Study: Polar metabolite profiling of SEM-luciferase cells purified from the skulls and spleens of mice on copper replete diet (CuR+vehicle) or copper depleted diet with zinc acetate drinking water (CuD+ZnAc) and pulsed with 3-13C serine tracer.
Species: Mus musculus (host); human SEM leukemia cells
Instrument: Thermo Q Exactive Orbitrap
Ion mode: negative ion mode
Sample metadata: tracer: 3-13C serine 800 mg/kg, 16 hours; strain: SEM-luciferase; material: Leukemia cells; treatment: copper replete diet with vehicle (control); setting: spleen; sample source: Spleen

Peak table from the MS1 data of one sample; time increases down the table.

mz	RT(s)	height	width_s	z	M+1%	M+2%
98.949	4	2.8e5	12	-	-	-
106.041	5	5.2e5	5	-	-	-
175.025	16	2.3e6	14	-	-	-
228.013	26	6.7e4	11	-	-	-
125.900	29	3.0e5	25	-	-	-
258.986	30	2.5e5	29	-	-	-
148.034	32	8.2e4	71	-	-	-
94.984	32	6.4e4	7	-	-	-
175.025	33	3.1e6	9	-	-	-
135.945	37	3.0e6	16	-	-	-
135.030	37	1.5e6	72	-	-	-
847.596	38	6.2e4	14	-	-	-
107.037	40	2.1e5	6	-	-	-
150.068	40	8.4e4	13	-	-	-
130.041	40	7.6e4	13	-	-	-
92.026	40	7.1e4	12	-	-	-
177.079	40	6.9e4	16	-	-	-
228.932	41	1.0e6	85	-	-	-
334.897	41	3.4e5	94	-	-	-
294.905	41	3.0e5	95	-	-	-
268.925	41	2.0e5	12	-	-	-
400.869	41	1.9e5	93	-	-	-
162.068	41	7.0e4	7	-	-	-
506.833	41	6.9e4	36	-	-	-
351.163	41	6.8e4	18	-	-	-
269.959	43	6.7e4	57	-	-	-
255.197	43	6.2e4	23	-	-	-
135.945	44	3.0e6	6	-	-	-
125.900	44	2.9e5	12	-	-	-
325.168	44	7.3e4	11	-	-	-
143.035	46	6.3e4	7	-	-	-
182.932	48	1.0e5	82	-	-	-
228.013	50	1.6e5	18	-	-	-
135.945	51	3.1e6	7	-	-	-
178.935	51	1.0e5	76	-	-	-
187.956	51	6.4e4	20	-	-	-
107.037	58	2.9e5	12	-	-	-
125.900	58	2.3e5	12	-	-	-
122.036	58	1.5e5	14	-	-	-
132.057	59	4.3e5	11	-	-	-
198.078	59	1.0e5	22	-	-	-
119.035	61	7.2e4	27	-	-	-
177.079	62	1.0e5	8	-	-	-
235.171	62	7.0e4	34	-	-	-
113.061	62	6.3e4	11	-	-	-
140.012	64	7.8e4	11	-	-	-
173.958	64	7.8e4	57	-	-	-
186.079	65	7.3e4	13	-	-	-
103.004	65	6.5e4	44	-	-	-
242.221	65	6.0e4	11	-	-	-
351.163	67	6.5e4	21	-	-	-
295.229	67	6.5e4	25	-	-	-
136.892	67	6.4e4	21	-	-	-
311.297	67	6.3e4	12	-	-	-
143.035	67	6.1e4	13	-	-	-
351.292	69	6.4e4	20	-	-	-
239.130	71	7.9e4	32	-	-	-
125.901	72	2.6e5	11	-	-	-
155.001	72	9.1e4	11	-	-	-
174.017	73	1.5e5	91	-	-	-
325.168	73	1.2e5	36	-	-	-
177.041	73	7.7e4	44	-	-	-
266.152	74	7.6e4	42	-	-	-
241.109	74	7.0e4	12	-	-	-
106.041	75	3.0e6	5	-	-	-
132.057	75	1.5e6	5	-	-	-
107.037	75	9.9e5	5	-	-	-
171.068	75	7.2e5	5	-	-	-
163.063	75	7.0e5	6	-	-	-
148.052	75	6.9e5	5	-	-	-
121.052	75	6.3e5	6	-	-	-
175.063	75	5.3e5	7	-	-	-
159.068	75	5.3e5	5	-	-	-
157.052	75	5.1e5	7	-	-	-
134.036	75	4.7e5	5	-	-	-
130.041	75	4.3e5	7	-	-	-
122.036	75	4.1e5	8	-	-	-
120.057	75	3.8e5	5	-	-	-
133.052	75	3.2e5	7	-	-	-
162.068	75	3.1e5	8	-	-	-
118.041	75	3.0e5	5	-	-	-
198.079	75	2.9e5	8	-	-	-
189.078	75	2.9e5	5	-	-	-
202.074	75	2.7e5	5	-	-	-
124.052	75	2.7e5	5	-	-	-
214.073	75	2.2e5	5	-	-	-
173.046	75	1.8e5	12	-	-	-
108.021	75	1.5e5	8	-	-	-
199.062	75	1.3e5	18	-	-	-
241.085	75	1.2e5	11	-	-	-
123.020	75	9.1e4	5	-	-	-
241.182	75	8.3e4	57	-	-	-
238.110	75	6.6e4	15	-	-	-
214.182	75	6.6e4	21	-	-	-
235.135	75	6.5e4	11	-	-	-
254.177	75	6.3e4	15	-	-	-
423.184	75	6.3e4	16	-	-	-
113.061	75	6.2e4	13	-	-	-
125.900	77	2.0e5	5	-	-	-
236.006	77	7.1e4	21	-	-	-
